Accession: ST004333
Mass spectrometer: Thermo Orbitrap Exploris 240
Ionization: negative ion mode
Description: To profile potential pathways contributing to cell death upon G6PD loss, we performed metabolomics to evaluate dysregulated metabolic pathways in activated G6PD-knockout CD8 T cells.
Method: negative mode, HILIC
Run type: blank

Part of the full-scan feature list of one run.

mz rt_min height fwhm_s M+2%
88.004 1.13 5.1e3 34 -
336.894 1.16 8.4e3 10 -
217.066 1.16 5.2e3 6 -
160.911 1.20 5.2e3 45 -
327.181 1.23 4.9e3 12 -
392.865 1.23 4.7e3 13 -
324.947 1.23 4.6e3 12 -
93.034 1.25 4.4e3 10 -
478.905 1.28 4.8e3 10 -
276.941 1.32 6.6e3 6 -
173.118 1.32 5.4e3 37 -
98.949 1.35 5.4e3 10 -
197.998 1.37 5.2e3 29 -
145.051 1.42 7.0e3 31 -
137.025 1.42 5.0e3 13 -
129.019 1.45 5.7e3 40 -
71.014 1.47 8.8e3 8 -
217.066 1.47 5.2e3 31 -
290.947 1.47 4.6e3 16 -
167.071 1.50 4.8e3 27 -
541.831 1.52 5.6e3 15 -
221.936 1.52 5.5e3 43 -
224.072 1.52 5.4e3 48 -
115.003 1.55 1.1e4 9 -
168.066 1.55 4.8e3 28 -
215.092 1.57 5.1e3 18 -
174.983 1.57 4.4e3 15 -
71.014 1.60 8.4e3 7 -
278.923 1.60 5.4e3 34 -
276.941 1.60 4.9e3 9 -
440.852 1.60 4.9e3 12 -
327.181 1.62 5.4e3 16 -
172.929 1.65 5.6e3 31 -
438.864 1.67 6.0e3 31 -
438.855 1.67 5.3e3 16 -
256.913 1.67 5.3e3 20 -
71.013 1.70 7.3e3 14 -
172.962 1.70 7.1e3 10 -
281.150 1.70 4.7e3 15 -
172.963 1.72 6.0e3 12 -
144.066 1.72 5.3e3 21 -
178.973 1.72 5.2e3 24 -
137.024 1.72 5.1e3 12 -
162.999 1.72 5.0e3 27 -
168.030 1.72 4.6e3 21 -
249.149 1.72 4.0e3 13 -
201.077 1.72 3.9e3 11 -
228.932 1.80 3.0e4 18 -
219.976 1.82 5.3e3 12 -
172.954 1.85 8.7e3 11 -
276.942 1.85 6.3e3 23 -
498.832 1.85 6.0e3 12 -
338.861 1.85 5.8e3 40 -
150.002 1.85 4.5e3 12 -
260.929 1.87 7.5e3 64 -
322.893 1.87 5.6e3 42 -
210.999 1.90 5.7e3 18 -
244.972 1.90 5.0e3 18 -
387.156 1.92 1.2e4 7 -
433.140 1.95 6.9e4 10 -
105.960 1.95 4.0e4 10 -
455.317 1.95 9.2e3 7 -
298.943 1.95 7.4e3 6 -
506.271 1.97 5.7e4 10 -
332.174 1.97 4.2e4 11 -
340.967 1.97 3.1e4 10 -
317.139 1.97 2.1e4 10 -
100.946 1.97 1.4e4 11 -
208.036 1.97 1.3e4 10 -
584.299 1.97 9.9e3 6 -
339.182 1.97 9.4e3 8 -
358.978 1.97 8.2e3 6 -
279.164 1.97 7.9e3 5 -
98.949 1.99 8.0e4 10 -
268.983 1.99 7.9e4 8 -
98.956 1.99 4.4e4 11 -
230.986 1.99 4.1e4 10 -
344.979 1.99 2.7e4 8 -
498.285 1.99 2.6e4 8 -
362.969 1.99 2.2e4 10 -
535.284 1.99 2.0e4 8 -
374.973 1.99 1.8e4 10 -
353.215 1.99 1.2e4 10 -
516.295 1.99 1.1e4 7 -
557.265 1.99 1.0e4 7 -
84.009 1.99 7.1e3 41 -
76.959 1.99 7.0e3 39 -
318.158 1.99 6.1e3 5 -
262.976 2.02 6.7e4 10 -
417.210 2.02 4.9e4 10 -
334.977 2.02 3.7e4 8 -
218.986 2.02 3.6e4 10 -
499.149 2.02 3.3e4 10 -
507.369 2.02 2.6e4 10 -
409.166 2.02 2.6e4 10 -
500.301 2.02 2.4e4 10 -
386.164 2.02 1.8e4 8 -
513.165 2.02 1.6e4 8 -
259.119 2.02 1.4e4 13 -
253.108 2.02 1.4e4 10 -
423.182 2.02 1.3e4 10 -
276.991 2.02 1.2e4 5 -
312.292 2.02 1.0e4 10 -
193.025 2.02 9.2e3 8 -
103.040 2.02 6.3e3 13 -
196.025 2.02 5.1e3 28 -
249.150 2.04 8.5e4 8 24
277.144 2.04 6.9e4 8 -
212.979 2.04 6.1e4 8 -
168.989 2.04 4.6e4 8 -
485.134 2.04 3.3e4 8 -
395.151 2.04 2.8e4 8 -
372.149 2.04 1.8e4 8 -
471.118 2.04 1.2e4 6 -
653.302 2.04 1.2e4 5 -
183.013 2.04 1.1e4 7 -
323.168 2.04 1.1e4 6 -
392.980 2.04 9.6e3 7 -
403.195 2.04 9.0e3 5 -
349.242 2.04 7.1e3 8 -
164.035 2.04 5.9e3 56 -
339.163 2.06 2.9e4 10 -
406.277 2.06 2.7e4 8 -
118.993 2.06 2.2e4 10 -
139.938 2.06 1.6e4 17 -
309.153 2.06 1.1e4 7 -
353.179 2.06 1.1e4 7 -
381.135 2.06 7.2e3 6 -
180.041 2.06 6.1e3 11 -
325.148 2.08 3.3e4 8 -
224.930 2.08 1.5e4 18 -
96.960 2.08 1.5e4 15 -
311.133 2.08 1.0e4 10 -
221.009 2.08 6.5e3 13 -
341.179 2.11 2.6e4 10 -
310.016 2.11 2.3e4 7 -
124.999 2.11 1.1e4 12 -
200.912 2.11 8.9e3 14 -
223.134 2.13 9.2e4 12 -
481.332 2.13 4.4e4 7 -
287.106 2.13 4.2e4 7 -
186.933 2.13 3.9e4 17 -
297.243 2.13 3.8e4 9 -
162.956 2.13 2.8e4 22 -
316.155 2.13 2.5e4 10 -
327.164 2.13 2.0e4 11 -
289.103 2.13 1.5e4 9 -
164.951 2.13 1.0e4 16 -
245.139 2.13 6.1e3 11 -
129.019 2.13 5.5e3 9 -
94.982 2.16 5.2e4 6 -
269.212 2.16 2.8e4 10 -
229.144 2.16 1.1e4 13 -
237.116 2.16 9.4e3 7 -
221.118 2.16 8.4e3 9 -
183.066 2.16 5.5e3 13 -
397.311 2.18 1.5e4 7 -
211.053 2.20 1.4e4 7 -
220.098 2.20 1.2e4 7 -
88.004 2.20 8.9e3 10 -
112.983 2.20 6.5e3 7 -
239.129 2.23 9.7e4 9 -
255.088 2.23 4.7e4 7 -
207.012 2.23 4.1e4 8 -
423.421 2.23 1.8e4 8 -
465.468 2.23 1.1e4 6 -
165.055 2.23 9.7e3 10 -
249.078 2.25 5.4e4 6 -
497.167 2.25 3.7e4 6 -
269.132 2.25 3.0e4 7 -
273.134 2.25 2.7e4 18 -
409.405 2.25 2.3e4 7 -
395.389 2.25 2.2e4 9 -
437.436 2.25 1.3e4 7 -
451.452 2.25 1.2e4 7 -
227.082 2.25 7.7e3 16 -
313.239 2.28 5.4e4 8 -
367.358 2.28 5.2e4 7 -
199.007 2.28 3.1e4 5 -
381.374 2.28 3.0e4 8 -
285.243 2.28 2.4e4 7 -
234.064 2.28 2.0e4 5 -
230.155 2.28 1.7e4 5 -
164.978 2.28 8.8e3 68 -
353.342 2.30 3.7e4 7 -
291.160 2.30 2.1e4 5 -
157.914 2.30 1.9e4 5 -
256.919 2.30 1.2e4 5 -
180.926 2.30 9.1e3 57 -
116.929 2.32 8.8e4 21 -
161.998 2.32 2.0e4 5 -
285.134 2.32 1.4e4 19 -
325.311 2.34 9.8e4 8 -
72.813 2.34 8.7e4 5 -
309.280 2.34 6.3e4 5 -
162.981 2.34 5.8e4 3 -
242.140 2.34 4.6e4 4 -
640.251 2.36 8.2e4 5 -
84.951 2.36 7.9e4 11 -
653.318 2.36 7.8e4 4 -
